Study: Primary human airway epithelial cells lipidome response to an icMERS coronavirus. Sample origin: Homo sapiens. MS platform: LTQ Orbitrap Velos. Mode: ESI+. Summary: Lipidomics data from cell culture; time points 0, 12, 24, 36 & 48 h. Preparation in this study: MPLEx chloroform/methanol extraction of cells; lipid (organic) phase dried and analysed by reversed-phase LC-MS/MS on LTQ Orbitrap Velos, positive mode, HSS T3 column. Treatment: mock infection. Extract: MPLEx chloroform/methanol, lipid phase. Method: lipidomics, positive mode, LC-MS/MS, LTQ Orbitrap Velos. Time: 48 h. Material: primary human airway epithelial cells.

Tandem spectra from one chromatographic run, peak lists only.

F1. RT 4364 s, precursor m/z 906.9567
tall (over 40%): [605.6166, 607.6075]
medium (10 to 40%): [579.5979, 604.5977, 606.5914, 625.5681, 633.6571, 888.9684, 889.9934, 906.9644]
short (up to 10%): [577.5929, 603.6539, 632.7568, 635.6512]

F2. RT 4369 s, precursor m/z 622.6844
tall (over 40%): [604.7201]
medium (10 to 40%): [300.3055, 356.3931, 605.6805]
short (up to 10%): [296.3345, 310.3346, 323.4022, 338.4087, 366.4007, 468.5665, 562.5210, 576.7012]

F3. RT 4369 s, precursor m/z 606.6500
tall (over 40%): [300.3396, 356.4372, 588.7411]
medium (10 to 40%): [282.3544, 589.7442]
short (up to 10%): [265.3008, 294.3358, 296.3508, 301.2638, 350.4323, 352.4153, 357.2839, 546.7586]

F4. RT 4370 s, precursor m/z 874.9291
tall (over 40%): [575.6158, 603.6508, 840.0000, 856.9667, 857.9606]
medium (10 to 40%): [577.6260, 601.6901, 821.9825]
short (up to 10%): [549.6434, 590.8093, 592.6840, 605.6326, 801.1217, 839.0939]

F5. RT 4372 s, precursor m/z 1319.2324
tall (over 40%): [1302.6060]
medium (10 to 40%): [732.0311, 732.7007, 736.7462, 743.8086, 756.8312, 785.7777, 1208.4127, 1258.5726, 1274.4215, 1284.8623, 1289.9351, 1301.8752, 1303.3374]

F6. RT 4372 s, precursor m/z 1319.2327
tall (over 40%): [728.6127, 742.8014, 848.0549, 1108.3015, 1301.6456, 1302.5026, 1310.9209]
medium (10 to 40%): [615.6413, 732.6249, 758.9127, 1007.1445, 1246.4297, 1259.3690, 1283.2036]

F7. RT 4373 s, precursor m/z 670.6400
tall (over 40%): [553.6104]
medium (10 to 40%): [552.6034]
short (up to 10%): [109.1000, 118.1224, 149.9932, 240.7999, 272.9921, 279.2001, 369.6864, 499.8377, 521.3044, 542.4529, 578.1163, 641.4940]

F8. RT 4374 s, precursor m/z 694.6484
tall (over 40%): [369.3412, 370.4513, 426.4356, 576.7369]
medium (10 to 40%): [356.4265, 577.7260, 636.5667, 675.9716, 676.8721, 677.7803]
short (up to 10%): [574.8234, 604.8186, 634.7233, 637.5916]

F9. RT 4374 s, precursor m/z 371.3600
tall (over 40%): [162.1361, 204.1595, 216.1759, 217.2429, 235.2509, 244.2143, 245.2084, 259.2116, 260.2515, 274.2941, 275.2920, 288.2993, 289.3189, 353.4388]

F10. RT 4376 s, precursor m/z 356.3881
tall (over 40%): [339.3581]
short (up to 10%): [83.0870, 254.2948, 269.0921, 280.1102, 310.3825, 312.2513, 314.1712, 340.2034]

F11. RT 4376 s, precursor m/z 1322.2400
tall (over 40%): [1262.3549, 1304.4457]
medium (10 to 40%): [731.8660, 734.6246, 736.8271, 737.7677, 766.1155, 889.9193, 1166.1439, 1194.0549, 1258.6584, 1263.9100, 1286.4983, 1305.2603]

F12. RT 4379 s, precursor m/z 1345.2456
tall (over 40%): [784.7310]
medium (10 to 40%): [742.7578]
short (up to 10%): [603.4258, 701.8345, 758.6876, 785.9409, 1009.1237, 1174.2755, 1257.0288, 1285.2682, 1292.2471, 1299.3715, 1326.7966, 1327.7808]
